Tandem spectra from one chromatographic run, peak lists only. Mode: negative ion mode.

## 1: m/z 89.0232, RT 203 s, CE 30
89.023/1.00
87.008/0.03
71.013/0.03

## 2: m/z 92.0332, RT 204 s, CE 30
92.033/1.00
90.018/0.02
74.023/0.03
65.013/0.02

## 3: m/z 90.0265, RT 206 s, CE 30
90.027/1.00
88.011/0.02
73.019/0.01
72.016/0.03

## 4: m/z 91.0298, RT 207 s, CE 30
91.030/1.00
89.014/0.02
73.019/0.03

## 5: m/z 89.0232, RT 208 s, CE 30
89.023/1.00
87.007/0.03
71.013/0.04

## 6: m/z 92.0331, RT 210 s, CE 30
92.033/1.00
90.018/0.02
74.023/0.03
65.013/0.02

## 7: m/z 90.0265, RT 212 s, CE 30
90.027/1.00
88.011/0.03
73.019/0.01
72.016/0.03

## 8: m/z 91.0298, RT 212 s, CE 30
91.030/1.00
89.014/0.02
73.019/0.03

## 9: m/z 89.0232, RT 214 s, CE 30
89.023/1.00
87.008/0.02
72.992/0.01
71.013/0.03

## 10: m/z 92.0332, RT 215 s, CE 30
92.033/1.00
88.376/0.04
69.814/0.04
62.223/0.04
52.349/0.04

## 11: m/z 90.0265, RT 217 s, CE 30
90.027/1.00
88.011/0.03
72.016/0.05

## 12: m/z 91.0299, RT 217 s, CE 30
91.030/1.00
89.014/0.02
73.019/0.04
61.019/0.01
60.016/0.01

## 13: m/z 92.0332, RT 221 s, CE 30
92.033/1.00
65.013/0.11

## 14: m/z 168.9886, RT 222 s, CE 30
168.989/1.00
127.050/0.01
125.096/0.04
125.071/0.01
125.060/0.01
123.080/0.01
110.024/0.01
97.065/0.01
95.978/0.01
59.013/0.01

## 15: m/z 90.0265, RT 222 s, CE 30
90.027/1.00
88.011/0.02
81.881/0.02
72.016/0.07
68.050/0.02
60.016/0.08
59.013/0.03

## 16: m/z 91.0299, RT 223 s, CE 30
91.030/1.00
89.014/0.02
73.995/0.01
73.019/0.05
61.019/0.03
60.016/0.04
50.002/0.01

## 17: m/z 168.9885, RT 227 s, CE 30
168.989/1.00
166.998/0.01
151.050/0.01
150.988/0.01
127.050/0.01
125.096/0.03
125.060/0.01
101.023/0.01
98.024/0.01
97.065/0.01
85.040/0.01
74.010/0.01
59.013/0.01
57.033/0.01

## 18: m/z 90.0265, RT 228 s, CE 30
90.027/1.00
72.016/0.04
55.985/0.03

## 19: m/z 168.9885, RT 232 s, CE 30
168.989/1.00
153.850/0.01
151.050/0.01
127.050/0.02
125.096/0.04
125.060/0.01
102.022/0.01
95.979/0.01
71.013/0.02
59.013/0.01

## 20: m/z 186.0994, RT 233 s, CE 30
125.096/0.19
124.065/0.15
117.048/0.08
105.048/0.08
104.042/0.05
93.048/0.08
92.042/0.13
91.036/0.14
74.031/0.11
73.025/0.29
72.019/0.19
61.025/1.00
60.019/0.50
59.013/0.08

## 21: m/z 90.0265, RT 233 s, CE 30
90.026/1.00
72.016/0.10
60.019/0.13
60.016/0.15
59.013/0.19

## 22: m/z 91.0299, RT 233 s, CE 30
91.030/1.00
89.014/0.02
73.995/0.01
73.025/0.01
73.019/0.06
72.019/0.01
61.019/0.08
60.019/0.05
60.016/0.08
59.013/0.01
59.008/0.01
50.002/0.02

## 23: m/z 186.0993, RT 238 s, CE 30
125.096/0.33
124.065/0.18
117.048/0.08
105.048/0.10
104.042/0.06
93.048/0.12
92.042/0.18
91.036/0.13
89.053/0.05
89.023/0.06
88.039/0.08
88.003/0.04
74.031/0.13
73.025/0.38
72.019/0.20
61.025/1.00
60.019/0.54
59.013/0.11

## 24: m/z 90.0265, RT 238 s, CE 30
90.026/1.00
60.019/0.13
60.016/0.09
59.013/0.11

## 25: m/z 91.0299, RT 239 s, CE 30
91.030/1.00
89.014/0.02
73.019/0.04
64.018/0.01
61.019/0.02
60.019/0.03
60.016/0.02
59.012/0.01
50.002/0.02

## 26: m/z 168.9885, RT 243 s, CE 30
168.989/1.00
151.051/0.02
150.988/0.01
127.050/0.01
125.096/0.03
125.059/0.01
123.055/0.01
109.040/0.01
108.044/0.01
97.065/0.01
87.044/0.01
87.008/0.01
85.039/0.01
83.049/0.01
59.013/0.01

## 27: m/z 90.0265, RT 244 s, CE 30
90.027/1.00
72.016/0.08

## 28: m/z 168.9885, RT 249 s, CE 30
168.989/1.00
150.987/0.03
127.050/0.03
125.096/0.08
125.060/0.03
123.080/0.03
97.065/0.03
95.982/0.02
83.049/0.02
59.013/0.04

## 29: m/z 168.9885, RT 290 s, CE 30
168.989/0.49
150.970/0.05
96.968/0.25
78.958/1.00

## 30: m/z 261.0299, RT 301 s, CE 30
261.030/0.08
243.061/0.08
146.045/0.09
145.061/0.11
138.979/0.06
132.029/0.06
128.034/0.11
127.050/0.09
115.002/0.07
113.034/0.09
111.044/0.04
96.968/1.00
88.039/0.05
78.958/0.26

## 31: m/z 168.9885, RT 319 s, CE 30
168.989/1.00
150.970/0.02
125.096/0.03
96.969/0.03
78.958/0.43
71.013/0.02

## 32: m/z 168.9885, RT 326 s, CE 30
168.989/1.00
150.969/0.01
125.096/0.02
125.070/0.01
125.060/0.02
96.968/0.01
78.958/0.18
77.014/0.02
59.013/0.01

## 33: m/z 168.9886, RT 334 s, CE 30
168.989/1.00
150.969/0.02
127.050/0.01
125.096/0.03
125.060/0.01
104.098/0.01
97.065/0.01
96.968/0.01
96.959/0.01
95.980/0.01
78.958/0.10
77.014/0.02
59.013/0.01
57.033/0.01

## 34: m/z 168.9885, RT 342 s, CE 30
168.989/1.00
161.861/0.01
150.988/0.01
150.969/0.02
127.050/0.01
125.096/0.03
125.060/0.01
123.081/0.01
96.959/0.01
78.958/0.08
77.014/0.01
59.013/0.01
57.033/0.01

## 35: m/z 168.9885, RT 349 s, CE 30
168.989/1.00
150.988/0.01
150.969/0.01
134.060/0.01
125.096/0.02
125.071/0.01
123.080/0.01
97.065/0.01
96.959/0.01
95.979/0.01
88.039/0.01
78.958/0.05
77.014/0.02
59.013/0.01
57.033/0.01

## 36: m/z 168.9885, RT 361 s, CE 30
168.989/1.00
150.988/0.01
150.969/0.04
127.050/0.01
125.096/0.02
125.060/0.02
123.081/0.01
97.065/0.01
95.981/0.01
87.008/0.01
78.958/0.03
77.014/0.02
59.013/0.01
57.033/0.01

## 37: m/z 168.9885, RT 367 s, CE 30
168.989/1.00
150.969/0.04
128.033/0.01
127.050/0.01
125.105/0.01
125.097/0.03
123.080/0.01
98.023/0.01
97.065/0.01
95.982/0.01
78.958/0.02
77.014/0.02
70.013/0.01

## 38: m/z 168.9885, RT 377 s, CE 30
168.989/1.00
150.969/0.04
127.050/0.01
125.096/0.03
125.060/0.01
97.065/0.01
81.034/0.01
78.958/0.02
77.100/0.01
77.014/0.02
59.013/0.01

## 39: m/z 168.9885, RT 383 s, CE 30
168.989/1.00
150.969/0.03
127.050/0.01
125.096/0.03
125.060/0.01
97.064/0.01
96.959/0.01
78.958/0.02
77.014/0.02
59.967/0.01
54.948/0.01

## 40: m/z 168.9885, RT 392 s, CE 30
168.989/1.00
150.969/0.05
126.988/0.02
125.096/0.02
125.060/0.01
125.008/0.01
117.905/0.01
97.065/0.01
96.959/0.01
95.979/0.01
85.907/0.01
78.958/0.02
77.014/0.01
75.061/0.01
59.013/0.01

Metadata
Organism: Homo sapiens
Acquired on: Thermo Q Exactive Plus Orbitrap
Run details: strain: A549; genotype: doxycycline-inducible NRF2 knockdown (shNRF2); method: HILIC amide, negative mode, 1,2-13C-glucose labelling; material: cultured cells; treatment: Cell Count; chromatography: HILIC; XBridge BEH Amide (100 x 2.1mm,2.5um)
Study: NRF2 supports non-small cell lung cancer growth independently of CBP/p300-enhanced glutathione synthesis: Using 1,2-13C-glucose to measure PPP Flux in A549 cells (Part 3 of 3)
